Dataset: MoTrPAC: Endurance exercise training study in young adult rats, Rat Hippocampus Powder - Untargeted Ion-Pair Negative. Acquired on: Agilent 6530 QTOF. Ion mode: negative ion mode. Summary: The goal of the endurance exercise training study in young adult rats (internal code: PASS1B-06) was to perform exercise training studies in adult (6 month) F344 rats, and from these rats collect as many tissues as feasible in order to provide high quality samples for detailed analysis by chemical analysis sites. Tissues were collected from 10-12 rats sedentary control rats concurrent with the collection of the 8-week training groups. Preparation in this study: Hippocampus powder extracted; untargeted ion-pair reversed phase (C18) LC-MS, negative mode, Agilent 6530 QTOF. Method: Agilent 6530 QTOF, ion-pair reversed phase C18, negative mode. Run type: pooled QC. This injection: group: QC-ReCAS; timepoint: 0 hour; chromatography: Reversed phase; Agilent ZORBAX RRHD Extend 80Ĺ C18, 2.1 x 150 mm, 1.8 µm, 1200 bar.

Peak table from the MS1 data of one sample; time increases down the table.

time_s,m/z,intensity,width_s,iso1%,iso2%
730,474.979,1.1e3,5,-,-
730,836.149,8.7e2,6,-,-
731,469.029,2.3e3,13,-,-
731,472.004,1.8e3,12,-,-
731,305.024,1.1e3,12,-,-
732,505.002,1.9e3,13,-,-
732,551.031,1.2e3,9,-,-
732,629.997,1.1e3,13,-,-
733,377.190,1.2e3,15,-,-
733,669.006,1.2e3,11,-,-
733,671.983,1.0e3,10,-,-
733,631.969,8.9e2,5,-,-
734,381.009,2.6e3,9,-,-
734,627.018,1.6e3,10,-,-
734,665.967,1.0e3,7,-,-
734,623.975,9.3e2,9,-,-
734,119.035,8.7e2,13,-,-
734,747.969,8.6e2,11,-,-
734,468.960,8.3e2,12,-,-
735,217.003,2.2e3,8,-,-
735,621.003,2.0e3,8,-,-
735,538.999,2.0e3,9,-,-
735,587.004,1.8e3,15,-,-
735,507.975,1.7e3,11,-,-
735,580.988,1.6e3,14,-,-
735,389.241,1.5e3,12,-,-
735,456.994,1.5e3,8,-,-
735,299.006,1.4e3,8,-,-
735,395.881,1.3e3,20,-,-
735,383.292,1.3e3,9,-,-
735,501.959,1.1e3,7,-,-
735,598.962,1.0e3,16,-,-
735,705.977,1.0e3,8,-,-
735,310.904,1.0e3,21,-,-
735,459.970,9.3e2,5,-,-
735,556.974,8.8e2,19,-,-
735,712.001,8.7e2,7,-,-
735,424.053,8.4e2,5,-,-
736,463.012,3.6e3,14,21,-
736,545.016,2.0e3,16,-,-
736,243.899,1.9e3,6,-,-
736,465.988,1.8e3,11,26,-
736,589.979,1.6e3,16,-,-
736,547.990,1.6e3,13,-,-
736,662.988,1.3e3,8,-,-
736,383.983,1.3e3,9,-,-
736,498.983,1.2e3,8,-,-
736,744.992,1.0e3,5,-,-
736,374.993,1.0e3,6,-,-
737,225.926,2.6e3,15,-,-
737,583.961,2.0e3,6,-,-
737,422.999,1.7e3,13,-,-
737,430.328,1.7e3,7,-,-
737,480.986,1.1e3,16,-,-
737,219.978,9.1e2,17,-,-
738,427.354,1.3e3,6,-,-
738,592.953,8.6e2,24,-,-
739,212.994,1.0e3,7,-,-
743,425.972,1.1e3,15,-,-
744,141.017,1.0e3,17,-,-
745,650.815,1.0e3,18,-,-
748,231.943,1.7e3,14,-,-
748,924.125,1.6e3,6,-,-
748,308.998,1.2e3,6,-,-
749,1009.103,1.3e3,7,-,-
749,748.156,8.4e2,7,-,-
750,405.229,9.2e2,5,-,-
752,161.913,8.9e2,23,-,-
752,820.769,9.8e2,23,-,-
755,511.018,1.5e3,15,33,-
755,541.044,9.2e2,7,-,-
756,1075.701,9.4e2,29,-,-
757,597.248,1.2e3,6,-,-
757,545.024,9.0e2,14,-,-
757,615.029,8.6e2,5,-,-
758,512.269,3.1e3,6,-,-
758,655.026,1.2e3,12,-,-
759,484.375,1.3e3,9,-,-
759,905.747,8.8e2,39,-,-
760,619.036,9.3e2,14,-,-
761,701.047,9.1e2,8,-,-
762,525.282,1.1e3,5,-,-
762,326.989,8.7e2,16,-,-
763,990.723,1.0e3,30,-,-
763,377.190,9.6e2,38,-,-
764,627.029,1.3e3,9,-,-
764,641.042,1.1e3,5,-,-
764,595.023,9.2e2,10,-,-
764,661.022,9.1e2,11,-,-
765,695.035,1.2e3,5,-,-
765,685.036,1.1e3,7,-,-
765,725.038,1.1e3,7,-,-
765,681.026,1.0e3,21,-,-
765,521.039,9.3e2,12,-,-
765,649.041,9.1e2,10,-,-
765,343.259,8.6e2,11,-,-
765,636.019,8.5e2,7,-,-
766,679.035,8.9e2,6,-,-
766,765.028,8.6e2,8,-,-
767,657.040,1.2e3,13,-,-
767,671.043,9.6e2,14,-,-
767,615.034,9.3e2,10,-,-
767,581.024,8.9e2,9,-,-
768,735.040,1.1e3,19,-,-
768,701.035,1.1e3,5,-,-
768,785.033,1.0e3,17,-,-
768,631.050,8.6e2,6,-,-
769,589.030,9.6e2,18,-,-
770,425.338,2.2e3,7,-,-
770,474.233,1.1e3,4,-,-
770,643.024,1.1e3,7,-,-
770,877.056,8.8e2,13,-,-
771,555.016,1.2e3,8,-,-
771,431.288,1.1e3,7,-,-
771,661.030,1.1e3,11,-,-
771,757.024,1.1e3,10,-,-
771,713.049,9.2e2,14,-,-
771,753.037,8.7e2,9,-,-
771,529.025,8.6e2,9,-,-
772,595.034,1.2e3,8,-,-
772,703.023,1.1e3,5,-,-
772,587.026,1.1e3,16,-,-
772,751.036,1.0e3,9,-,-
772,525.038,8.9e2,11,-,-
772,601.023,8.5e2,9,-,-
773,597.029,9.7e2,20,-,-
773,539.027,9.0e2,5,-,-
773,678.005,8.9e2,20,-,-
774,387.027,1.6e3,45,-,-
774,611.043,1.1e3,10,-,-
774,823.049,1.1e3,10,-,-
774,617.041,9.8e2,8,-,-
774,595.998,8.4e2,5,-,-
775,401.339,1.8e3,5,-,-
775,613.026,1.2e3,6,-,-
775,605.035,1.1e3,5,-,-
775,869.064,9.6e2,13,-,-
776,100.934,1.4e3,10,-,-
776,561.035,1.0e3,13,-,-
776,829.042,8.8e2,4,-,-
776,839.032,8.3e2,5,-,-
777,767.034,1.4e3,5,-,-
777,541.033,9.7e2,12,-,-
777,895.050,9.4e2,7,-,-
777,513.027,9.4e2,23,-,-
777,919.037,9.1e2,9,-,-
778,673.039,1.3e3,18,-,-
778,653.037,1.3e3,5,-,-
778,559.027,1.1e3,11,-,-
779,647.028,1.2e3,13,-,-
779,603.036,1.2e3,9,-,-
779,513.994,1.2e3,11,-,-
779,565.023,1.1e3,26,-,-
779,702.047,8.8e2,12,-,-
780,558.328,2.5e3,7,41,-
780,428.277,1.8e3,7,-,-
780,669.042,1.4e3,7,-,-
780,569.039,1.1e3,8,-,-
780,847.034,9.7e2,15,-,-
780,899.038,9.2e2,6,-,-
780,696.034,8.5e2,7,-,-
781,555.354,1.7e3,6,-,-
781,755.034,1.5e3,15,-,-
781,777.047,1.3e3,7,-,-
781,656.058,9.9e2,18,-,-
781,732.054,9.1e2,8,-,-
782,701.035,1.7e3,6,-,-
782,791.035,1.7e3,11,-,-
782,779.050,1.3e3,9,-,-
782,589.040,1.2e3,13,-,-
782,873.042,1.2e3,17,-,-
782,857.052,9.3e2,6,-,-
783,667.039,1.6e3,21,-,-
783,660.037,1.1e3,17,-,-
783,547.021,9.3e2,6,-,-
784,591.031,1.7e3,12,-,-
784,807.036,1.7e3,6,-,-
784,663.035,1.7e3,26,-,-
784,683.034,1.5e3,17,-,-
784,545.028,1.3e3,26,-,-
784,531.028,1.1e3,22,-,-
784,817.035,1.1e3,12,-,-
784,523.011,1.0e3,24,-,-
784,911.028,1.0e3,10,-,-
784,622.014,1.0e3,8,-,-
784,543.023,9.9e2,12,-,-
785,601.033,1.6e3,25,-,-
785,631.029,1.6e3,15,-,-
785,627.026,1.4e3,11,-,-
785,567.027,1.4e3,22,-,-
785,579.039,1.3e3,21,-,-
785,573.032,1.3e3,16,-,-
785,879.039,1.3e3,10,-,-
785,861.048,1.2e3,14,-,-
785,143.992,1.1e3,17,-,-
785,497.017,1.1e3,14,-,-
785,811.039,1.1e3,16,-,-
785,399.323,1.0e3,19,-,-
786,643.037,2.0e3,21,-,-
786,469.029,2.0e3,43,-,-
786,655.031,1.8e3,12,-,-
786,563.027,1.8e3,18,-,-
786,511.020,1.7e3,28,-,-
786,531.019,1.7e3,19,-,-
786,401.338,1.7e3,9,-,-
786,143.108,1.6e3,6,-,-
786,589.032,1.4e3,13,-,-
786,595.029,1.4e3,50,-,-
786,597.042,1.4e3,9,-,-
786,609.041,1.4e3,8,-,-
786,533.030,1.4e3,10,-,-
786,251.097,1.2e3,5,-,-
786,564.038,1.1e3,8,-,-
786,614.022,1.1e3,18,-,-
786,702.033,1.1e3,8,-,-
786,521.023,9.4e2,7,-,-
787,717.029,1.8e3,10,52,-
787,583.034,1.7e3,16,-,-
787,815.049,1.6e3,10,-,-
787,623.040,1.5e3,13,-,-
787,557.023,1.5e3,19,-,-
787,767.038,1.4e3,7,-,-
787,561.026,1.4e3,7,-,-
787,813.051,1.2e3,15,-,-
787,385.271,1.1e3,9,-,-
787,542.334,1.1e3,4,-,-
787,720.038,9.9e2,9,-,-
787,834.047,9.4e2,10,-,-
787,935.039,8.9e2,9,-,-
787,612.035,8.9e2,20,-,-
787,463.012,8.6e2,13,-,-
788,629.029,1.9e3,19,-,-
788,775.040,1.9e3,19,-,-
788,689.040,1.9e3,18,-,-
788,803.048,1.9e3,11,-,-
788,498.289,1.8e3,5,-,-
788,701.044,1.8e3,21,-,-
788,585.024,1.8e3,31,-,-
788,467.299,1.8e3,10,-,-
788,729.041,1.8e3,10,-,-
788,649.031,1.7e3,18,-,-
788,655.038,1.7e3,26,-,-
788,597.031,1.6e3,21,-,-
788,867.045,1.5e3,15,-,-
788,839.050,1.4e3,7,-,-
788,571.031,1.4e3,23,-,-
788,825.039,1.3e3,13,-,-
788,877.046,1.2e3,15,-,-
788,519.024,1.1e3,7,-,-
788,907.062,9.3e2,12,-,-
788,937.066,8.5e2,9,-,-
788,640.037,8.4e2,19,-,-
789,625.037,1.8e3,13,55,-
789,719.046,1.8e3,19,-,-
789,609.034,1.6e3,26,-,-
789,581.029,1.5e3,16,-,-
789,714.023,1.3e3,7,-,-
789,909.051,1.2e3,9,-,-
789,559.035,1.2e3,20,-,-
789,674.046,1.2e3,10,-,-
789,535.024,1.1e3,11,-,-
789,921.049,1.0e3,10,-,-
789,939.036,9.3e2,29,-,-
790,375.178,3.2e3,5,-,-
790,757.041,2.1e3,20,-,-
790,647.036,2.1e3,15,-,-
790,457.181,1.7e3,6,-,-
790,641.037,1.7e3,27,-,-
790,587.022,1.7e3,10,-,-
790,777.049,1.7e3,5,-,-
790,460.156,1.5e3,4,-,-
790,672.026,1.5e3,10,-,-
790,873.056,1.3e3,11,-,-
790,756.046,1.2e3,7,-,-
790,856.045,8.9e2,13,-,-
790,945.032,8.7e2,13,-,-
790,824.057,8.3e2,15,-,-
791,727.035,2.4e3,20,-,-
791,703.048,2.0e3,14,-,-
791,819.040,1.4e3,10,-,-
791,889.047,1.2e3,13,-,-
791,603.035,1.2e3,14,-,-
791,716.036,1.2e3,11,-,-
791,644.035,1.2e3,10,-,-
791,816.051,1.0e3,15,-,-
791,728.024,1.0e3,8,-,-
791,925.048,1.0e3,25,-,-
791,529.022,9.7e2,17,-,-
792,633.037,2.4e3,31,-,-
792,657.034,2.0e3,23,51,-
792,801.039,2.0e3,17,-,-
792,621.039,1.7e3,19,-,-
792,785.046,1.7e3,19,-,-
792,720.050,1.5e3,11,-,-
792,545.018,1.4e3,14,-,-
792,635.042,1.3e3,21,-,-
792,554.009,1.3e3,47,-,-
792,843.055,1.2e3,17,-,-
792,788.037,1.2e3,9,-,-
792,686.029,1.1e3,18,-,-
792,776.035,9.5e2,6,-,-
792,491.014,9.5e2,8,-,-
792,515.008,8.7e2,12,-,-
793,773.039,2.1e3,17,-,-
793,779.041,2.1e3,13,-,-
793,681.035,2.0e3,13,-,-
793,733.033,1.9e3,7,-,-
793,853.033,1.8e3,14,-,-
793,583.030,1.6e3,17,-,-
793,891.042,1.6e3,15,45,-
793,881.049,1.4e3,13,-,-
793,666.036,1.2e3,29,-,-
793,951.057,9.1e2,14,-,-
794,537.019,1.2e3,31,-,-
794,662.025,1.1e3,18,-,-
794,923.053,1.1e3,16,-,-
794,762.053,9.6e2,6,-,-
794,917.039,9.5e2,17,-,-
794,836.036,8.4e2,9,-,-
795,683.040,2.0e3,9,-,-
795,685.040,2.0e3,21,-,-
795,787.044,2.0e3,7,-,-
795,607.034,1.9e3,43,-,-
795,823.042,1.8e3,23,-,-
795,883.039,1.6e3,6,-,-
795,845.049,1.5e3,8,-,-
795,865.051,1.4e3,16,-,-
795,563.027,1.3e3,14,-,-
795,588.034,1.2e3,8,-,-
795,760.033,1.1e3,11,-,-
795,716.030,1.1e3,7,-,-
795,575.036,1.0e3,11,-,-
795,483.018,9.9e2,6,-,-
795,838.047,9.6e2,23,-,-
795,830.051,9.5e2,11,-,-
796,645.035,2.2e3,20,-,-
796,669.032,1.9e3,23,-,-
796,593.029,1.8e3,47,-,-
796,559.023,1.3e3,16,-,-
796,903.050,1.3e3,24,-,-
796,736.041,1.2e3,9,-,-
796,565.022,1.1e3,6,-,-
796,676.027,9.6e2,9,-,-
796,694.043,9.1e2,17,-,-
796,770.035,8.6e2,9,-,-
797,821.045,2.4e3,17,-,-
797,763.039,2.3e3,17,-,-
797,569.032,1.5e3,9,-,-
797,664.023,1.2e3,7,-,-
797,734.038,1.1e3,17,-,-
797,778.043,9.6e2,18,-,-
798,533.019,1.1e3,8,-,-
798,979.053,1.0e3,10,-,-
799,615.034,1.9e3,28,-,-
799,505.013,1.7e3,29,-,-
799,939.067,1.2e3,13,-,-
799,752.033,1.1e3,9,-,-
799,824.044,1.0e3,6,-,-
799,955.052,1.0e3,21,-,-
800,735.041,2.1e3,46,-,-
800,827.044,1.8e3,14,-,-
800,613.027,1.7e3,21,-,-
800,833.045,1.7e3,22,-,-
800,877.059,1.5e3,33,-,-
800,893.047,1.4e3,15,-,-
800,931.050,1.1e3,26,-,-
800,937.051,1.1e3,8,-,-
800,702.031,1.1e3,6,-,-
800,820.051,1.0e3,5,-,-
800,842.034,9.5e2,9,-,-
800,590.001,9.4e2,12,-,-
801,681.026,2.0e3,13,-,-
801,717.045,1.8e3,22,-,-
801,625.030,1.8e3,10,-,-
801,617.025,1.5e3,15,-,-
801,855.048,1.4e3,23,-,-
801,796.044,1.2e3,18,-,-
801,732.038,1.0e3,5,-,-
802,817.063,1.9e3,7,-,-
802,690.045,1.7e3,6,-,-
802,553.019,9.0e2,8,-,-
803,851.049,2.3e3,31,-,-
803,683.033,2.2e3,5,-,-
803,907.051,1.2e3,39,-,-
803,933.057,1.1e3,37,-,-
803,788.053,1.1e3,17,-,-
803,854.049,9.3e2,7,-,-
803,884.061,9.3e2,8,-,-
803,515.019,8.9e2,25,-,-
803,632.028,8.9e2,10,-,-
804,801.047,2.8e3,30,-,-
804,751.042,2.7e3,33,-,-
804,659.037,2.7e3,34,42,79
804,749.044,2.6e3,54,-,-
804,835.050,2.5e3,45,-,-
804,797.049,2.5e3,49,52,90
804,657.043,2.2e3,13,-,-
804,647.031,2.2e3,29,-,-
804,685.039,2.1e3,21,-,-
804,469.028,2.0e3,50,-,-
